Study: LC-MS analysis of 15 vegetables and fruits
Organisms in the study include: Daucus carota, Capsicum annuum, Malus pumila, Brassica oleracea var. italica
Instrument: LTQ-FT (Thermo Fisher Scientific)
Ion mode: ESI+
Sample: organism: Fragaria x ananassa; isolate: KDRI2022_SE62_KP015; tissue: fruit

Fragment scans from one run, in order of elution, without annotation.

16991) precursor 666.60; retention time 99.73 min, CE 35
# Product m/z, I(rel) [%]
650.49, 100.0
648.20, 14.1
646.28, 22.9
633.36, 28.7
619.31, 16.2
615.60, 22.3
580.68, 18.9
573.86, 26.2
573.08, 13.8
504.51, 13.8
389.56, 29.6
355.18, 17.0
349.22, 14.0
263.19, 16.4

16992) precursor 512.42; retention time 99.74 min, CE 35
# Product m/z, I(rel) [%]
495.26, 100.0
327.28, 5.2

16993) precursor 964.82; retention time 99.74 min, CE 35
# Product m/z, I(rel) [%]
949.24, 23.7
841.61, 45.0
836.84, 24.2
825.61, 26.0
795.02, 19.2
757.71, 18.2
712.87, 20.8
710.81, 15.5
646.08, 45.0
644.78, 71.0
628.56, 23.5
627.52, 100.0
559.04, 15.3
507.21, 16.9

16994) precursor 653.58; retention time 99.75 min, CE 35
# Product m/z, I(rel) [%]
637.56, 9.3
636.43, 100.0
623.35, 10.1
618.63, 18.6
587.58, 9.0
439.17, 10.8
401.34, 17.8
389.29, 9.0
384.35, 23.6
383.31, 57.7
372.31, 10.2
355.30, 18.0
201.01, 15.7
187.01, 12.2

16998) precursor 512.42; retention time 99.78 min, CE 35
# Product m/z, I(rel) [%]
495.24, 100.0

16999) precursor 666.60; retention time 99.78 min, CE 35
# Product m/z, I(rel) [%]
652.92, 32.3
650.58, 100.0
637.50, 29.7
634.34, 64.3
633.41, 34.5
623.16, 30.0
610.35, 30.4
605.53, 31.0
594.24, 40.9
457.30, 30.5
446.36, 29.5
435.95, 27.9
418.31, 31.6
400.55, 29.8

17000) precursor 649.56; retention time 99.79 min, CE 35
# Product m/z, I(rel) [%]
649.57, 9.2
632.41, 25.6
631.23, 63.1
621.28, 7.3
593.24, 17.1
589.55, 11.4
575.58, 100.0
537.33, 10.4
531.37, 14.6
492.96, 13.8
489.55, 9.0
369.27, 7.3
351.26, 7.8
323.60, 11.0

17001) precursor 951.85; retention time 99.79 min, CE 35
# Product m/z, I(rel) [%]
935.78, 100.0
935.10, 11.3
932.97, 4.2
923.76, 7.6
781.67, 7.0
779.54, 5.3
701.45, 8.4
697.42, 14.5
683.21, 7.9
433.53, 6.9
431.03, 9.8

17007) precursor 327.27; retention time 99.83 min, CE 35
# Product m/z, I(rel) [%]
310.21, 67.0
282.25, 100.0
250.24, 5.7

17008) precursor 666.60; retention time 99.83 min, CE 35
# Product m/z, I(rel) [%]
651.56, 57.2
650.54, 100.0
649.90, 61.7
632.74, 46.9
626.66, 24.1
623.65, 27.2
619.65, 46.9
609.43, 29.4
601.49, 43.5
583.47, 32.7
580.57, 27.9
406.76, 33.8
311.42, 56.7
263.23, 24.7

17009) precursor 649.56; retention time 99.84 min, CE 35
# Product m/z, I(rel) [%]
631.49, 55.3
630.67, 10.4
613.44, 20.6
603.46, 11.7
593.60, 13.6
592.98, 31.8
589.56, 11.9
575.57, 100.0
533.54, 6.6
526.25, 6.2
417.29, 8.6
369.37, 28.6
351.31, 23.8
311.24, 13.4

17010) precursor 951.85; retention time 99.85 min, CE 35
# Product m/z, I(rel) [%]
935.86, 100.0
933.58, 16.0
701.44, 6.0
697.65, 19.6
683.19, 4.3
641.73, 6.6
433.18, 11.0
431.05, 4.2
